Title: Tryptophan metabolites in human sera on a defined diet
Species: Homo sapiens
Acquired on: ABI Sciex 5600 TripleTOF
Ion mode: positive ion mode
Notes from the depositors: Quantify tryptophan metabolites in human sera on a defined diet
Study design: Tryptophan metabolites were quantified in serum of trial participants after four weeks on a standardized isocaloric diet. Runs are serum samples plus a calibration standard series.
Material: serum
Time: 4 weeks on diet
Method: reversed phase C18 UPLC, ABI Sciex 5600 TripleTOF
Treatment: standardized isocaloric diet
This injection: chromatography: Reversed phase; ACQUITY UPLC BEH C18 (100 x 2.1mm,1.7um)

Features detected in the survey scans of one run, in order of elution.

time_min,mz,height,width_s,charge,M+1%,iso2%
11.77,347.225,7.0e1,18,-,-,-
11.81,194.134,7.2e2,9,-,-,-
11.81,369.230,6.6e2,18,-,-,-
11.81,270.234,6.0e2,9,-,-,-
11.81,327.258,2.1e2,21,-,-,-
11.81,367.295,1.9e2,16,-,-,-
11.81,239.262,1.4e2,18,-,-,-
11.81,336.168,1.2e2,85,-,-,-
11.85,295.183,5.8e2,16,-,-,-
11.85,459.312,5.8e2,28,-,-,-
11.85,274.117,1.9e2,16,-,-,-
11.85,370.297,1.1e2,25,-,-,-
11.85,430.829,1.1e2,11,-,-,-
11.88,253.206,4.2e2,12,-,-,-
11.88,139.123,3.5e2,14,-,-,-
11.88,351.267,2.4e2,25,-,-,-
11.88,334.206,1.8e2,11,-,-,-
11.88,61.012,1.1e2,48,-,-,-
11.88,199.117,1.1e2,41,-,-,-
11.92,414.346,3.0e2,18,-,-,-
11.92,309.237,1.5e2,16,-,-,-
11.92,339.305,1.3e2,51,-,-,-
11.92,224.092,1.1e2,16,-,-,-
11.92,123.062,7.4e1,25,-,-,-
11.96,217.127,6.9e2,11,-,-,-
11.96,423.249,6.5e2,9,-,-,-
11.96,381.225,4.9e2,23,-,-,-
11.96,350.269,4.7e2,46,-,-,-
11.96,477.369,4.4e2,11,-,-,-
11.96,121.110,4.4e2,11,-,-,-
11.96,195.123,4.3e2,14,-,-,-
11.96,499.357,4.1e2,18,-,-,-
11.96,126.972,4.0e2,14,-,-,-
11.96,328.286,3.8e2,9,-,-,-
11.96,188.147,3.8e2,16,-,-,-
11.96,293.206,3.2e2,7,-,-,-
11.96,466.347,3.0e2,16,-,-,-
11.96,149.108,2.9e2,16,-,-,-
11.96,167.123,2.9e2,18,-,-,-
11.96,452.848,2.0e2,12,-,-,-
11.96,235.156,1.7e2,69,-,-,-
11.96,269.203,1.5e2,18,-,-,-
11.96,123.126,1.0e2,11,-,-,-
12.00,496.882,1.5e2,14,-,-,-
12.00,153.106,1.2e2,25,-,-,-
12.00,381.322,8.4e1,28,-,-,-
12.08,297.200,7.7e2,14,-,-,-
12.08,368.247,5.1e2,21,-,-,-
12.08,225.172,3.1e2,9,-,-,-
12.08,371.353,2.7e2,23,-,-,-
12.08,495.385,1.9e2,16,-,-,-
12.08,361.310,1.9e2,18,-,-,-
12.08,237.136,1.2e2,28,-,-,-
12.08,357.843,7.8e1,18,-,-,-
12.08,223.155,6.8e1,23,-,-,-
12.11,205.107,2.9e2,60,-,-,-
12.11,407.293,2.7e2,14,-,-,-
12.11,273.197,2.0e2,76,-,-,-
12.15,275.216,7.4e2,16,-,-,-
12.15,239.189,5.8e2,18,-,-,-
12.15,276.221,5.2e2,16,-,-,-
12.15,260.196,3.3e2,11,-,-,-
12.15,251.190,1.4e2,18,-,-,-
12.15,181.103,1.2e2,11,-,-,-
12.15,321.203,1.1e2,28,-,-,-
12.19,370.339,3.7e2,25,-,-,-
12.19,123.092,3.7e2,11,-,-,-
12.19,241.204,2.5e2,14,-,-,-
12.19,497.391,2.0e2,14,-,-,-
12.19,175.165,1.9e2,12,-,-,-
12.23,359.280,7.0e2,18,-,-,-
12.23,283.220,5.3e2,23,-,-,-
12.23,281.204,4.9e2,9,-,-,-
12.23,463.341,3.2e2,18,-,-,-
12.23,267.187,2.6e2,37,-,-,-
12.23,347.223,2.3e2,18,-,-,-
12.23,249.173,1.8e2,25,-,-,-
12.23,241.134,1.7e2,28,-,-,-
12.23,439.284,1.4e2,23,-,-,-
12.27,335.271,3.7e2,16,-,-,-
12.27,398.357,2.9e2,18,-,-,-
12.27,396.288,2.3e2,9,-,-,-
12.27,353.282,2.1e2,16,-,-,-
12.27,374.273,2.0e2,14,-,-,-
12.27,309.241,1.6e2,34,-,-,-
12.27,419.300,1.3e2,23,-,-,-
12.27,269.205,1.3e2,14,-,-,-
12.31,395.372,7.2e2,16,-,-,-
12.31,381.326,5.7e2,18,-,-,-
12.31,425.361,3.8e2,14,-,-,-
12.31,257.099,3.7e2,9,-,-,-
12.31,442.387,2.9e2,14,-,-,-
12.31,396.318,2.0e2,9,-,-,-
12.31,234.116,1.6e2,57,-,-,-
12.31,352.254,1.4e2,16,-,-,-
12.34,491.375,6.5e2,18,-,-,-
12.34,312.289,1.8e2,16,-,-,-
12.34,445.372,8.3e1,18,-,-,-
12.38,383.335,7.0e2,30,-,-,-
12.38,351.296,6.6e2,9,-,-,-
12.38,462.333,6.0e2,21,-,-,-
12.38,352.286,5.0e2,39,-,-,-
12.38,440.318,5.0e2,11,-,-,-
12.38,365.235,3.7e2,18,-,-,-
12.38,451.341,3.2e2,11,-,-,-
12.38,481.872,3.0e2,9,-,-,-
12.38,395.211,2.6e2,14,-,-,-
12.38,486.420,1.7e2,18,-,-,-
12.38,367.212,1.4e2,23,-,-,-
12.42,235.194,7.6e2,11,-,-,-
12.42,213.170,6.5e2,14,-,-,-
12.42,341.131,5.2e2,11,-,-,-
12.42,325.199,5.2e2,23,-,-,-
12.42,471.302,4.4e2,14,-,-,-
12.42,369.316,3.6e2,46,-,-,-
12.42,215.149,3.4e2,9,-,-,-
12.42,383.243,3.3e2,11,-,-,-
12.42,458.335,3.1e2,11,-,-,-
12.42,478.350,2.9e2,46,-,-,-
12.42,284.251,2.8e2,16,-,-,-
12.42,327.259,2.5e2,18,-,-,-
12.42,226.205,2.3e2,39,-,-,-
12.42,253.206,2.1e2,32,-,-,-
12.42,213.132,2.1e2,60,-,-,-
12.42,262.282,1.5e2,28,-,-,-
12.42,373.229,1.5e2,16,-,-,-
12.42,407.806,1.5e2,11,-,-,-
12.42,252.191,1.3e2,18,-,-,-
12.42,379.254,1.3e2,23,-,-,-
12.42,239.262,9.3e1,37,-,-,-
12.42,137.109,9.1e1,18,-,-,-
12.46,181.176,2.2e2,23,-,-,-
12.46,91.061,1.5e2,60,-,-,-
12.50,305.193,3.5e2,97,-,-,-
12.50,189.182,2.7e2,16,-,-,-
12.50,169.139,2.0e2,23,-,-,-
12.54,225.208,6.7e2,11,-,-,-
12.54,464.337,6.2e2,14,-,-,-
12.54,207.195,6.0e2,9,-,-,-
12.54,395.248,5.2e2,14,-,-,-
12.54,243.133,3.5e2,9,-,-,-
12.54,123.127,3.0e2,9,-,-,-
12.54,393.340,2.2e2,51,-,-,-
12.54,361.206,1.8e2,9,-,-,-
12.54,307.185,1.7e2,37,-,-,-
12.54,222.170,1.6e2,32,-,-,-
12.57,267.223,6.5e2,16,-,-,-
12.57,269.276,6.0e2,23,1,19,-
12.57,223.193,5.6e2,11,-,-,-
12.57,300.177,5.3e2,14,-,-,-
12.57,184.091,5.1e2,55,-,-,-
12.57,153.141,4.6e2,11,-,-,-
12.57,251.264,4.2e2,23,-,-,-
12.57,301.179,3.4e2,14,-,-,-
12.57,343.823,2.7e2,55,-,-,-
12.57,209.175,2.6e2,18,-,-,-
12.57,135.129,2.6e2,11,-,-,-
12.57,179.124,2.5e2,16,-,-,-
12.57,251.189,2.5e2,7,-,-,-
12.57,293.205,2.2e2,64,-,-,-
12.57,136.124,2.0e2,143,-,-,-
12.57,337.202,1.7e2,32,-,-,-
12.57,220.204,1.6e2,62,-,-,-
12.57,107.094,1.5e2,9,-,-,-
12.57,256.291,1.4e2,48,-,-,-
12.57,233.250,1.3e2,32,-,-,-
12.57,149.108,1.1e2,14,-,-,-
12.61,276.224,7.6e2,14,-,-,-
12.61,370.299,4.5e2,18,-,-,-
12.61,193.142,4.2e2,12,-,-,-
12.61,147.129,2.2e2,18,-,-,-
12.61,237.208,2.1e2,34,-,-,-
12.61,356.333,1.6e2,28,-,-,-
12.61,377.783,1.5e2,51,-,-,-
12.61,84.003,1.5e2,117,-,-,-
12.61,311.260,1.5e2,18,-,-,-
12.61,351.826,1.4e2,48,-,-,-
12.61,275.192,1.4e2,30,-,-,-
12.61,123.109,1.3e2,23,-,-,-
12.61,171.159,1.1e2,37,-,-,-
12.61,90.514,1.1e2,23,-,-,-
12.61,94.072,9.3e1,23,-,-,-
12.69,491.359,7.7e2,16,-,-,-
12.69,319.225,7.1e2,16,-,-,-
12.69,225.172,4.4e2,14,-,-,-
12.69,108.089,3.9e2,32,-,-,-
12.69,337.239,2.4e2,34,-,-,-
12.69,165.107,2.3e2,41,-,-,-
12.69,393.262,1.8e2,21,-,-,-
12.69,237.132,1.4e2,18,-,-,-
12.69,410.286,1.2e2,14,-,-,-
12.77,451.283,6.5e2,9,-,-,-
12.77,271.219,6.2e2,23,-,-,-
12.77,446.322,1.7e2,14,-,-,-
12.80,479.357,2.6e2,16,-,-,-
12.84,323.184,1.2e2,32,-,-,-
12.88,357.844,5.9e2,44,-,-,-
12.88,333.243,5.7e2,11,-,-,-
12.88,456.405,4.9e2,9,-,-,-
12.88,455.321,4.3e2,18,-,-,-
